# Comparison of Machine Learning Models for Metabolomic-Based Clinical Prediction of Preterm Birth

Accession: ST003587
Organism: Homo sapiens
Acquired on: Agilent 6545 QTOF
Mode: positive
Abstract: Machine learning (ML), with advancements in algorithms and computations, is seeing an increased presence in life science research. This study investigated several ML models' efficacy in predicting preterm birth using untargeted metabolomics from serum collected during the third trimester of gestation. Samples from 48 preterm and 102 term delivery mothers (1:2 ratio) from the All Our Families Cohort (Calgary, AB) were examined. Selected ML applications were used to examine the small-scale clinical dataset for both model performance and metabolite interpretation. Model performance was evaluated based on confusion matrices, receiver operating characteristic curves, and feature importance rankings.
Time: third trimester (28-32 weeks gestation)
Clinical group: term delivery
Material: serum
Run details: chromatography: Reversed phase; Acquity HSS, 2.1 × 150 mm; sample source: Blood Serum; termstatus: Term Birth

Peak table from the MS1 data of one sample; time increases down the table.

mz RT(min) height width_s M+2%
157.083 0.62 7.7e2 30 -
168.025 0.74 5.0e2 2 -
68.982 0.75 5.9e2 3 -
128.019 0.75 1.6e3 4 -
151.035 0.75 1.4e3 4 -
100.024 0.75 1.1e3 3 -
74.032 0.75 9.2e2 3 -
86.993 0.75 7.9e2 4 -
126.998 0.75 7.6e2 3 -
74.531 0.75 6.2e2 3 -
66.018 0.76 7.0e2 3 -
309.165 0.76 3.1e3 2 -
130.086 0.76 1.8e3 2 -
295.150 0.76 1.3e3 2 -
133.097 0.76 7.4e2 2 -
116.070 0.76 5.3e2 2 -
310.187 0.77 7.4e2 3 -
156.077 0.77 7.0e2 4 -
308.217 0.77 4.9e2 7 -
220.934 0.77 7.2e2 3 -
331.147 0.78 1.1e3 2 -
204.956 0.78 9.0e2 2 -
146.165 0.78 4.9e2 4 -
272.944 0.78 1.3e3 2 -
288.921 0.78 9.9e2 3 -
408.918 0.78 5.5e2 2 -
243.941 0.78 5.1e2 2 -
340.931 0.79 5.9e2 2 -
608.873 0.79 4.8e2 2 -
189.160 0.80 1.4e3 4 -
169.095 0.80 8.0e2 4 -
287.070 0.80 7.3e2 2 -
804.842 0.81 5.7e2 2 -
327.051 0.81 1.2e3 3 -
212.040 0.81 8.0e2 4 -
177.061 0.81 7.4e2 3 -
353.128 0.81 7.2e2 3 -
872.829 0.81 5.9e2 2 -
259.064 0.81 5.3e2 2 -
906.823 0.82 2.4e3 3 -
164.920 0.82 1.1e3 2 -
668.868 0.82 8.7e2 2 -
736.855 0.82 8.0e2 2 -
378.900 0.82 7.0e2 3 -
242.925 0.82 3.0e3 3 -
974.810 0.82 1.8e3 2 -
446.886 0.82 6.5e2 2 -
300.894 0.82 6.0e2 1 -
600.881 0.82 5.3e2 2 -
310.912 0.82 5.2e2 2 -
572.842 0.82 4.9e2 1 -
368.881 0.82 4.8e2 2 -
504.855 0.82 4.7e2 1 -
436.868 0.83 5.5e2 1 -
302.073 0.83 4.7e2 2 -
221.018 0.83 3.2e3 3 -
484.053 0.83 3.1e3 3 -
258.110 0.83 2.2e3 4 -
552.040 0.83 9.8e2 2 -
198.975 0.83 4.8e2 2 -
352.897 0.84 3.3e3 1 -
420.884 0.84 3.2e3 1 -
488.871 0.84 2.0e3 1 -
478.842 0.84 9.0e2 1 -
232.896 0.84 6.7e2 2 -
410.855 0.85 1.2e3 1 -
284.909 0.85 9.9e2 2 -
342.868 0.85 7.8e2 2 -
406.037 0.85 5.7e2 3 -
344.864 0.85 5.5e2 1 -
474.024 0.85 5.4e2 2 -
274.880 0.85 6.9e2 3 -
402.824 0.85 4.9e2 2 -
208.891 0.86 9.7e2 4 -
673.167 0.86 7.0e2 2 -
364.053 0.86 6.8e2 3 -
400.827 0.86 5.4e2 2 -
206.894 0.86 1.7e3 4 -
553.167 0.86 5.6e2 3 -
266.850 0.87 5.9e2 3 -
392.794 0.87 4.6e2 2 -
264.852 0.87 6.4e2 3 -
60.080 0.89 6.6e2 4 -
981.078 0.89 4.6e2 3 -
152.023 0.90 6.0e2 3 -
383.115 0.91 1.0e3 10 -
219.027 0.91 7.7e2 5 -
156.042 0.91 4.7e2 9 -
82.945 0.91 1.1e3 7 -
430.695 0.91 9.9e2 4 -
488.653 0.91 6.4e2 3 -
96.922 0.91 5.7e2 7 -
492.648 0.91 4.6e2 3 -
314.779 0.92 1.2e3 4 -
372.737 0.92 1.2e3 4 -
370.740 0.92 6.0e2 4 -
490.650 0.92 6.0e2 3 -
316.775 0.92 9.2e2 4 -
154.059 0.92 6.2e2 6 -
376.730 0.92 4.7e2 3 -
198.862 0.93 1.6e3 4 -
374.734 0.93 1.0e3 4 -
432.692 0.93 9.1e2 4 -
256.821 0.93 2.9e3 5 -
182.058 0.93 2.3e3 3 -
254.824 0.93 2.0e3 5 -
196.865 0.93 1.6e3 5 -
258.817 0.93 1.1e3 5 -
312.781 0.94 9.1e2 4 -
453.967 0.94 6.1e2 7 -
200.859 0.94 5.5e2 3 -
230.953 0.94 5.5e2 4 -
247.201 0.95 2.6e3 4 -
309.178 0.95 6.5e2 3 -
357.235 0.95 5.3e2 2 -
345.274 0.95 1.4e3 3 -
332.167 0.96 1.7e3 7 -
123.092 0.96 8.2e2 6 -
365.299 0.96 7.3e2 4 -
318.969 0.96 7.2e2 7 -
100.112 0.96 7.1e2 9 -
320.966 0.96 5.6e2 7 -
276.216 0.96 2.5e3 5 -
102.092 0.96 2.2e3 7 -
396.008 0.96 1.3e3 7 -
208.095 0.96 8.9e2 8 -
143.118 0.96 8.4e2 6 -
398.005 0.96 8.0e2 8 -
208.154 0.96 7.5e2 5 -
162.051 0.96 7.3e2 5 -
455.964 0.96 6.8e2 6 -
301.248 0.97 8.6e2 5 -
270.957 0.97 6.7e2 4 -
215.176 0.97 6.7e2 6 -
305.207 0.97 6.4e2 6 -
164.029 0.97 5.7e2 7 -
395.302 0.97 5.7e2 4 -
376.927 0.97 4.8e2 7 -
378.924 0.97 4.7e2 6 -
134.118 0.97 1.0e3 9 -
246.206 0.97 4.7e2 6 -
172.133 0.98 1.8e3 8 -
180.101 0.98 9.0e2 7 -
136.112 0.98 9.0e2 6 -
191.040 0.98 8.8e2 8 -
218.175 0.98 8.7e2 7 -
274.089 0.98 8.3e2 9 -
224.090 0.98 8.3e2 8 -
161.137 0.98 7.7e2 6 -
172.040 0.98 7.5e2 8 -
216.160 0.98 4.8e2 8 -
331.109 0.98 4.6e2 6 -
102.127 0.98 1.3e3 6 -
156.138 0.98 1.3e3 8 -
175.119 0.98 1.0e3 16 -
261.012 0.98 6.3e2 8 -
169.058 0.99 1.1e3 9 -
537.193 0.99 8.3e2 5 -
215.015 0.99 5.0e2 5 -
227.125 0.99 2.9e3 5 -
174.014 0.99 9.1e2 5 -
186.149 0.99 5.6e2 9 -
190.143 1.00 1.1e3 8 -
257.160 1.00 1.1e3 7 -
160.036 1.00 1.0e3 11 -
213.123 1.00 8.7e2 7 -
275.171 1.00 6.1e2 7 -
98.097 1.00 4.9e2 8 -
287.196 1.01 1.1e3 7 -
184.074 1.01 5.1e2 6 -
269.185 1.01 5.0e2 6 -
138.054 1.01 2.6e3 11 -
302.128 1.01 1.4e3 7 -
120.065 1.01 1.1e3 14 -
158.118 1.02 1.5e3 7 -
188.128 1.02 1.3e3 9 -
203.140 1.02 1.2e3 8 -
214.071 1.02 1.1e3 8 -
176.128 1.02 7.4e2 9 -
168.089 1.02 5.3e2 8 -
446.175 1.02 5.2e2 6 -
160.097 1.02 2.0e3 11 -
182.080 1.02 1.7e3 9 -
241.154 1.02 1.6e3 7 -
198.074 1.02 1.1e3 10 -
170.080 1.02 8.9e2 9 -
217.155 1.02 6.7e2 8 -
159.028 1.02 4.7e2 10 -
152.069 1.03 2.4e3 11 -
186.112 1.03 1.4e3 7 -
168.063 1.03 1.3e3 10 -
263.109 1.03 9.7e2 8 -
142.047 1.03 8.7e2 9 -
146.081 1.03 8.1e2 11 -
212.089 1.03 8.0e2 13 -
291.104 1.03 6.3e2 9 -
240.084 1.03 5.8e2 7 -
215.070 1.03 3.1e3 7 -
245.099 1.03 3.1e3 12 -
186.087 1.03 1.7e3 7 -
